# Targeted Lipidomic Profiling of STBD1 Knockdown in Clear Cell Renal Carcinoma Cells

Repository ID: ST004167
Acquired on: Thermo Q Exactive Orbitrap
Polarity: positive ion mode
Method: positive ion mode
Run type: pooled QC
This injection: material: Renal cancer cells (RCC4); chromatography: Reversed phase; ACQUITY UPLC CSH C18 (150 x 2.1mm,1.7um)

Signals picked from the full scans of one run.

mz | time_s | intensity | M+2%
213.1846 | 928 | 5.0e4 | -
1250.3646 | 928 | 4.9e4 | -
226.1798 | 928 | 4.7e4 | -
804.7078 | 928 | 4.7e4 | -
835.2396 | 928 | 4.2e4 | -
258.2790 | 928 | 4.1e4 | -
330.3363 | 928 | 3.9e4 | -
575.5038 | 929 | 7.7e5 | -
771.6471 | 929 | 3.8e5 | -
1423.9618 | 929 | 1.7e5 | 49
1401.9811 | 929 | 1.5e5 | -
549.4881 | 929 | 1.4e5 | -
928.7724 | 929 | 1.1e5 | -
1445.9414 | 929 | 9.2e4 | -
891.6695 | 929 | 7.3e4 | -
547.4723 | 929 | 6.3e4 | -
870.7403 | 931 | 3.3e5 | 19
875.6954 | 931 | 3.0e5 | -
1427.9967 | 931 | 3.0e5 | -
1419.0072 | 931 | 1.4e5 | -
1472.9613 | 931 | 1.1e5 | -
1493.9419 | 931 | 8.3e4 | -
847.6782 | 931 | 4.7e4 | -
848.6831 | 931 | 4.5e4 | -
1445.0229 | 933 | 3.9e5 | 41
792.7080 | 933 | 3.1e5 | 15
1449.9780 | 933 | 2.7e5 | 48
797.6634 | 933 | 2.4e5 | -
573.4880 | 933 | 1.2e5 | -
1042.8627 | 933 | 9.5e4 | -
897.7552 | 933 | 8.2e4 | -
901.7098 | 933 | 7.9e4 | -
842.7240 | 933 | 6.8e4 | -
1495.9529 | 933 | 4.9e4 | -
1016.8453 | 933 | 4.6e4 | -
813.6383 | 933 | 3.7e4 | -
1454.0131 | 934 | 2.5e5 | -
1475.9951 | 934 | 2.2e5 | -
1497.9757 | 934 | 1.2e5 | -
1068.8790 | 934 | 9.4e4 | -
